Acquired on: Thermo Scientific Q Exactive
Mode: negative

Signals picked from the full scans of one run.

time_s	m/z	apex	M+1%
567	251.115	1.2e5	-
567	270.119	1.1e5	-
568	213.093	2.1e5	-
568	120.016	1.6e5	-
568	228.064	1.5e5	-
568	120.020	1.2e5	-
568	269.126	2.7e5	-
568	203.023	2.0e5	-
568	144.045	1.6e5	-
568	267.090	1.5e5	-
568	180.041	1.2e5	-
568	141.071	1.2e5	-
568	322.114	1.1e5	21
568	235.953	4.1e5	-
568	168.066	2.7e5	-
568	190.042	1.7e5	-
568	190.036	1.6e5	-
568	300.167	1.4e5	-
569	119.947	5.1e5	-
569	83.025	4.9e5	-
569	215.065	4.2e5	-
569	286.088	3.1e5	-
569	338.164	1.6e5	-
569	121.014	1.3e5	-
569	143.071	1.3e5	-
569	106.041	1.2e5	-
569	288.085	1.2e5	-
569	288.076	1.1e5	-
569	261.181	6.2e5	16
569	173.004	5.1e5	-
569	217.003	5.0e5	-
569	172.957	3.5e5	-
569	265.074	2.0e5	-
569	208.934	4.9e5	-
569	272.099	2.5e5	-
569	100.004	1.3e5	-
570	188.046	5.3e5	-
570	132.867	1.0e5	-
571	130.036	1.3e5	-
571	145.025	2.0e5	-
572	131.139	2.0e5	-
572	102.019	1.5e5	-
572	199.055	1.9e5	-
572	344.098	4.4e5	17
572	196.061	5.5e5	10
572	126.019	3.8e5	-
572	88.004	2.5e5	-
573	103.003	1.2e5	-
573	338.048	5.5e5	24
573	115.040	4.8e5	-
573	185.022	4.7e5	-
573	173.081	4.4e5	-
573	317.048	2.9e5	-
573	357.109	2.3e5	-
573	74.024	2.0e5	-
573	313.086	1.6e5	-
573	259.119	1.6e5	-
573	145.050	1.4e5	-
573	203.103	1.4e5	-
573	224.067	1.0e5	-
573	306.048	1.0e5	-
573	126.019	4.4e5	-
573	158.020	3.6e5	-
573	350.109	3.4e5	18
573	98.024	3.2e5	-
573	196.072	2.6e5	-
573	217.083	1.3e5	-
573	114.019	1.1e5	-
573	527.133	1.0e5	-
574	175.024	3.4e5	-
574	342.082	1.7e5	-
574	217.102	1.4e5	-
574	127.076	1.1e5	-
574	177.040	1.1e5	-
574	105.019	1.1e5	-
574	305.045	7.7e5	-
574	261.028	4.7e5	9
574	147.049	1.7e5	-
574	242.078	4.0e5	-
574	101.061	3.9e5	-
574	173.093	3.6e5	-
574	181.029	2.3e5	-
574	139.051	2.3e5	-
574	259.073	2.1e5	-
574	215.067	1.8e5	-
574	82.030	1.3e5	-
574	454.197	1.1e5	-
574	201.113	1.0e5	-
575	306.040	2.9e5	-
575	279.094	2.7e5	-
575	250.067	2.3e5	-
575	129.092	1.9e5	-
575	497.171	1.9e5	-
575	294.094	1.7e5	-
575	319.094	1.6e5	-
575	96.960	1.4e5	-
575	238.089	1.4e5	-
575	113.060	1.2e5	-
575	286.141	1.2e5	-
575	199.969	7.7e5	-
575	157.123	5.4e5	-
575	221.066	4.9e5	-
575	143.107	4.2e5	-
575	99.045	2.3e5	-
575	165.019	2.3e5	-
575	158.939	2.1e5	-
575	475.189	1.7e5	-
575	203.067	1.4e5	-
575	171.066	1.3e5	-
575	112.040	1.1e5	-
576	254.015	3.8e5	-
576	170.079	1.8e5	-
576	322.069	4.7e5	-
576	105.989	3.9e5	-
577	255.233	6.4e5	-
577	221.990	5.9e5	9
577	119.035	2.1e5	-
577	137.892	2.0e5	-
577	99.926	1.5e5	-
577	297.046	1.3e5	-
577	343.054	5.6e5	-
577	147.045	3.3e5	-
577	295.050	3.2e5	-
577	117.928	1.6e5	-
578	135.894	6.3e5	-
578	101.061	3.8e5	-
578	115.076	3.8e5	-
578	132.900	2.5e5	-
578	194.905	2.2e5	-
578	294.179	2.2e5	-
579	283.264	4.7e5	-
579	106.041	2.7e5	-
579	86.025	1.3e5	-
579	73.029	5.1e5	-
579	119.947	4.0e5	-
579	74.024	1.1e5	12
580	115.040	4.0e5	-
580	153.868	1.1e5	-
580	131.139	2.0e5	-
580	115.921	1.1e5	-
581	119.947	5.0e5	-
581	132.093	4.5e5	-
581	166.064	1.1e5	-
582	73.029	5.2e5	-
582	76.970	1.9e5	-
582	83.025	2.8e5	-
582	74.024	1.2e5	-
582	94.925	2.8e5	-
582	92.928	4.7e5	-
583	156.001	1.5e5	-
583	171.102	1.3e5	-
583	131.042	2.2e5	-
584	83.025	3.3e5	-
584	208.934	2.5e5	-
584	119.947	5.5e5	-
584	87.045	3.3e5	-
584	155.027	1.1e5	15
585	94.925	3.1e5	-
585	182.930	3.0e5	-
585	184.927	1.2e5	-
585	101.061	3.8e5	-
585	235.072	1.1e5	-
586	83.025	3.3e5	-
586	105.989	2.9e5	-
587	116.972	2.6e5	-
588	173.056	5.7e5	-
588	236.052	1.1e5	-
589	106.041	5.7e5	-
589	83.025	4.3e5	-
589	109.040	1.1e5	-
590	121.944	2.1e5	-
590	96.970	2.0e5	-
590	101.061	3.9e5	-
590	94.925	3.6e5	-
590	74.024	1.1e5	-
591	171.139	3.1e5	-
592	199.170	2.1e5	-
592	135.030	1.8e5	-
593	119.947	5.9e5	-
593	92.928	5.2e5	-
594	106.041	1.6e5	-
594	282.084	2.8e5	-
595	101.061	3.7e5	-
595	205.050	1.2e5	-
595	115.076	3.4e5	-
595	94.925	3.4e5	-
595	329.152	1.3e5	-
597	73.029	5.4e5	-
601	83.025	3.8e5	-
603	101.061	3.8e5	-
603	87.045	3.0e5	-
604	115.040	3.5e5	8
605	356.171	1.6e5	-
605	105.989	5.1e5	-
605	106.041	1.4e5	-
606	181.966	4.1e5	-
606	183.963	1.4e5	-
606	256.236	1.3e5	-
606	328.962	1.2e5	-
606	355.981	1.2e5	-
